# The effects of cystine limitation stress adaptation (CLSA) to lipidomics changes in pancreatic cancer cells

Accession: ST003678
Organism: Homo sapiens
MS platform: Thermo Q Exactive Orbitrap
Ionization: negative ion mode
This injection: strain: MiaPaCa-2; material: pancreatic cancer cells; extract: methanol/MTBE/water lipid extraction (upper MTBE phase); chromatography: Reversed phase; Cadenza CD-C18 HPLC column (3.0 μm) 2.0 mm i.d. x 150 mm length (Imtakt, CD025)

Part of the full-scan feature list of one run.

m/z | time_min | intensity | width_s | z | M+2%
438.1987 | 8.77 | 5.0e4 | 17 | - | -
394.8921 | 8.77 | 4.9e4 | 19 | - | -
208.1430 | 8.77 | 4.9e4 | 37 | - | -
336.0940 | 8.77 | 4.8e4 | 34 | - | -
305.2491 | 8.77 | 4.7e4 | 36 | - | -
230.9562 | 8.80 | 1.7e5 | 122 | - | -
348.8600 | 8.80 | 1.3e5 | 16 | - | -
232.9319 | 8.80 | 1.2e5 | 23 | - | -
390.8710 | 8.80 | 1.2e5 | 11 | - | -
420.1516 | 8.80 | 8.9e4 | 43 | - | -
229.9377 | 8.80 | 7.2e4 | 15 | - | -
362.8758 | 8.80 | 7.0e4 | 28 | - | -
333.0185 | 8.80 | 5.6e4 | 30 | - | -
448.1827 | 8.80 | 4.8e4 | 28 | - | -
187.9427 | 8.84 | 1.3e5 | 28 | - | -
327.2546 | 8.84 | 1.2e5 | 24 | - | -
434.1671 | 8.84 | 6.9e4 | 54 | - | -
367.9071 | 8.84 | 6.3e4 | 15 | - | -
242.1767 | 8.84 | 6.2e4 | 20 | - | -
183.1034 | 8.84 | 5.7e4 | 40 | - | -
209.9275 | 8.84 | 5.0e4 | 32 | - | -
144.0757 | 8.84 | 4.8e4 | 35 | - | -
173.9270 | 8.88 | 6.4e4 | 14 | - | -
497.2243 | 8.91 | 6.2e4 | 17 | - | -
297.1347 | 8.91 | 5.9e4 | 16 | - | -
533.2240 | 8.95 | 8.5e4 | 10 | - | -
202.0810 | 8.95 | 7.0e4 | 38 | - | -
501.1973 | 8.95 | 5.9e4 | 25 | - | -
257.0058 | 8.95 | 5.1e4 | 32 | - | -
257.9193 | 9.03 | 5.2e4 | 44 | - | -
538.2529 | 9.03 | 5.1e4 | 24 | - | -
299.2596 | 9.06 | 2.4e5 | 20 | 1 | -
371.1350 | 9.06 | 5.8e4 | 29 | - | -
303.9140 | 9.10 | 5.0e4 | 24 | - | -
256.9554 | 9.14 | 6.6e4 | 48 | - | -
351.1666 | 9.18 | 5.4e4 | 23 | - | -
358.9954 | 9.18 | 5.2e4 | 23 | - | -
179.0358 | 9.18 | 4.7e4 | 78 | - | -
335.1716 | 9.21 | 4.9e4 | 20 | - | -
255.2332 | 9.21 | 4.9e4 | 87 | - | -
259.1551 | 9.21 | 4.8e4 | 118 | - | -
420.1967 | 9.24 | 6.5e4 | 19 | - | -
160.9364 | 9.24 | 5.4e4 | 27 | - | -
443.1928 | 9.24 | 5.1e4 | 13 | - | -
365.1462 | 9.27 | 5.5e4 | 57 | - | -
396.8918 | 9.27 | 5.0e4 | 12 | - | -
230.0287 | 9.27 | 4.7e4 | 43 | - | -
495.2453 | 9.30 | 5.0e4 | 22 | - | -
344.2447 | 9.30 | 4.7e4 | 12 | - | -
327.2909 | 9.30 | 4.7e4 | 29 | - | -
326.9041 | 9.38 | 6.7e4 | 59 | - | -
172.0989 | 9.38 | 6.5e4 | 100 | - | -
946.3568 | 9.40 | 1.0e5 | 22 | - | -
186.1143 | 9.40 | 6.7e4 | 34 | - | -
361.2390 | 9.44 | 3.4e5 | 19 | 1 | -
328.9040 | 9.44 | 8.7e4 | 28 | - | -
485.0014 | 9.44 | 5.5e4 | 24 | - | -
257.0057 | 9.44 | 5.5e4 | 67 | - | -
424.1828 | 9.44 | 5.4e4 | 14 | - | -
566.2476 | 9.48 | 5.1e4 | 45 | - | -
215.1657 | 9.48 | 4.9e4 | 111 | - | -
349.0132 | 9.48 | 4.8e4 | 64 | - | -
232.9448 | 9.53 | 5.1e4 | 52 | - | -
579.3036 | 9.53 | 5.0e4 | 45 | - | -
967.1680 | 9.53 | 4.7e4 | 18 | - | -
947.3602 | 9.56 | 7.6e4 | 18 | - | -
349.1873 | 9.56 | 6.2e4 | 47 | - | -
247.0011 | 9.56 | 5.8e4 | 28 | - | -
353.0248 | 9.56 | 4.9e4 | 29 | - | -
519.0267 | 9.56 | 4.9e4 | 34 | - | -
166.0517 | 9.56 | 4.8e4 | 24 | - | -
583.2626 | 9.56 | 4.7e4 | 33 | - | -
401.1074 | 9.59 | 8.6e4 | 37 | - | -
480.2094 | 9.59 | 6.8e4 | 19 | - | -
561.2191 | 9.59 | 5.0e4 | 26 | - | -
315.2544 | 9.59 | 5.0e4 | 22 | - | -
265.9507 | 9.63 | 4.9e4 | 34 | - | -
285.1710 | 9.67 | 6.1e4 | 16 | - | -
554.3844 | 9.70 | 3.4e5 | 15 | 1 | -
415.3070 | 9.70 | 1.2e5 | 15 | - | -
563.2358 | 9.70 | 5.1e4 | 23 | - | -
509.2611 | 9.70 | 4.8e4 | 22 | - | -
150.0569 | 9.74 | 6.7e4 | 17 | - | -
373.1128 | 9.74 | 5.7e4 | 17 | - | -
233.0670 | 9.74 | 5.5e4 | 48 | - | -
274.1378 | 9.74 | 4.8e4 | 26 | - | -
459.1492 | 9.78 | 9.1e4 | 25 | - | -
551.2707 | 9.78 | 6.1e4 | 51 | - | -
216.0135 | 9.78 | 5.5e4 | 48 | - | -
501.1963 | 9.82 | 5.5e4 | 27 | - | -
311.2231 | 9.82 | 5.0e4 | 23 | - | -
623.2951 | 9.82 | 4.9e4 | 47 | - | -
532.3019 | 9.84 | 9.5e4 | 14 | - | -
402.0072 | 9.84 | 6.5e4 | 35 | - | -
322.1146 | 9.84 | 5.2e4 | 44 | - | -
327.1086 | 9.84 | 4.9e4 | 10 | - | -
281.2487 | 9.84 | 4.8e4 | 33 | - | -
305.2488 | 9.88 | 2.6e5 | 14 | 1 | -
377.2703 | 9.88 | 7.8e4 | 15 | - | -
511.2397 | 9.88 | 6.3e4 | 14 | - | -
293.1761 | 9.88 | 5.3e4 | 10 | - | -
376.1704 | 9.88 | 5.2e4 | 62 | - | -
487.2187 | 9.88 | 5.2e4 | 26 | - | -
621.2795 | 9.88 | 5.1e4 | 10 | - | -
549.2180 | 9.88 | 4.9e4 | 15 | - | -
577.2515 | 9.88 | 4.7e4 | 24 | - | -
551.3286 | 9.91 | 8.9e4 | 14 | - | -
351.1664 | 9.91 | 4.7e4 | 21 | - | -
331.2646 | 9.95 | 4.3e5 | 15 | 1 | -
561.3596 | 9.95 | 2.9e5 | 17 | 1 | -
485.3490 | 9.95 | 8.5e4 | 13 | - | -
450.1619 | 9.95 | 5.9e4 | 30 | - | -
277.1446 | 9.95 | 5.3e4 | 45 | - | -
332.1436 | 9.95 | 5.1e4 | 26 | - | -
483.0454 | 9.95 | 4.7e4 | 18 | - | -
578.3495 | 9.98 | 2.6e5 | 17 | 1 | -
299.9193 | 9.98 | 1.5e5 | 25 | - | -
232.9318 | 9.98 | 8.5e4 | 11 | - | -
221.0671 | 9.98 | 6.3e4 | 19 | - | -
141.0931 | 9.98 | 4.7e4 | 13 | - | -
587.3748 | 10.01 | 3.5e5 | 15 | 1 | -
604.3647 | 10.01 | 3.4e5 | 15 | 1 | -
479.3030 | 10.01 | 7.7e4 | 16 | - | -
283.2644 | 10.01 | 7.1e4 | 11 | - | -
473.1651 | 10.01 | 5.7e4 | 33 | - | -
495.2453 | 10.01 | 5.5e4 | 21 | - | -
655.3633 | 10.01 | 5.2e4 | 13 | - | -
187.9426 | 10.05 | 8.9e4 | 18 | - | -
423.2789 | 10.05 | 8.7e4 | 15 | - | -
233.9308 | 10.05 | 7.9e4 | 16 | - | -
453.3223 | 10.05 | 5.5e4 | 11 | - | -
144.9243 | 10.10 | 4.1e5 | 13 | - | -
297.9593 | 10.10 | 6.2e4 | 30 | - | -
505.1915 | 10.10 | 5.9e4 | 22 | - | -
232.9448 | 10.13 | 6.7e4 | 55 | - | -
517.1911 | 10.13 | 5.2e4 | 107 | - | -
159.0083 | 10.18 | 5.2e4 | 69 | - | -
369.0358 | 10.18 | 4.9e4 | 33 | - | -
299.2594 | 10.25 | 2.6e5 | 17 | 1 | -
327.2544 | 10.25 | 1.3e5 | 19 | - | -
487.1807 | 10.25 | 7.4e4 | 44 | - | -
577.2878 | 10.25 | 6.1e4 | 24 | - | -
333.0184 | 10.25 | 5.9e4 | 26 | - | -
265.9507 | 10.25 | 5.7e4 | 14 | - | -
497.2239 | 10.25 | 5.5e4 | 14 | - | -
567.2670 | 10.29 | 7.7e4 | 7 | - | -
363.1300 | 10.29 | 5.3e4 | 23 | - | -
145.9245 | 10.34 | 1.1e5 | 21 | - | -
429.1387 | 10.34 | 7.5e4 | 78 | - | -
190.0154 | 10.34 | 6.6e4 | 35 | - | -
555.2673 | 10.34 | 5.7e4 | 57 | - | -
241.9967 | 10.34 | 5.4e4 | 12 | - | -
372.3124 | 10.37 | 2.3e5 | 14 | - | -
525.3796 | 10.37 | 9.9e4 | 32 | - | -
479.3381 | 10.37 | 9.4e4 | 15 | - | -
655.1617 | 10.37 | 9.2e4 | 14 | - | -
264.9918 | 10.37 | 5.2e4 | 11 | - | -
358.9950 | 10.45 | 5.8e4 | 21 | - | -
415.1231 | 10.45 | 5.4e4 | 81 | - | -
584.2577 | 10.49 | 7.0e4 | 72 | - | -
371.1351 | 10.49 | 6.2e4 | 31 | - | -
153.0566 | 10.49 | 5.6e4 | 63 | - | -
159.9764 | 10.53 | 3.4e5 | 33 | - | -
349.1509 | 10.53 | 2.7e5 | 31 | - | -
257.1397 | 10.53 | 2.0e5 | 33 | - | -
283.1916 | 10.53 | 1.5e5 | 38 | - | -
319.1037 | 10.53 | 1.4e5 | 26 | - | -
407.1565 | 10.53 | 1.4e5 | 22 | - | -
156.9818 | 10.53 | 1.4e5 | 22 | - | -
473.2031 | 10.53 | 1.4e5 | 30 | - | -
415.1957 | 10.53 | 1.3e5 | 23 | - | -
593.2829 | 10.53 | 1.2e5 | 25 | - | -
463.1824 | 10.53 | 1.2e5 | 31 | - | -
255.1241 | 10.53 | 1.1e5 | 41 | - | -
253.1083 | 10.53 | 1.1e5 | 34 | - | -
364.2859 | 10.53 | 1.0e5 | 10 | - | -
327.1452 | 10.53 | 9.8e4 | 30 | - | -
621.2789 | 10.53 | 9.6e4 | 25 | - | -
509.2604 | 10.53 | 9.5e4 | 26 | - | -
313.2387 | 10.53 | 6.2e4 | 60 | - | -
305.1245 | 10.57 | 4.9e5 | 40 | - | -
610.3932 | 10.57 | 4.3e5 | 14 | - | -
243.0876 | 10.57 | 3.4e5 | 23 | - | -
417.1771 | 10.57 | 2.9e5 | 28 | - | -
509.2242 | 10.57 | 2.6e5 | 30 | - | -
155.0723 | 10.57 | 2.2e5 | 63 | - | -
377.1820 | 10.57 | 2.0e5 | 20 | - | -
505.2659 | 10.57 | 1.9e5 | 21 | - | -
553.2497 | 10.57 | 1.8e5 | 21 | - | -
494.2252 | 10.57 | 1.8e5 | 23 | - | -
482.1885 | 10.57 | 1.8e5 | 20 | - | -
269.1031 | 10.57 | 1.7e5 | 16 | - | -
399.1663 | 10.57 | 1.6e5 | 11 | - | -
464.1781 | 10.57 | 1.6e5 | 21 | - | -
503.2502 | 10.57 | 1.5e5 | 26 | - | -
285.2073 | 10.57 | 1.5e5 | 18 | - | -
424.1465 | 10.57 | 1.4e5 | 28 | - | -
445.1717 | 10.57 | 1.3e5 | 28 | - | -
570.2416 | 10.57 | 8.7e4 | 35 | - | -
401.1454 | 10.57 | 8.3e4 | 24 | - | -
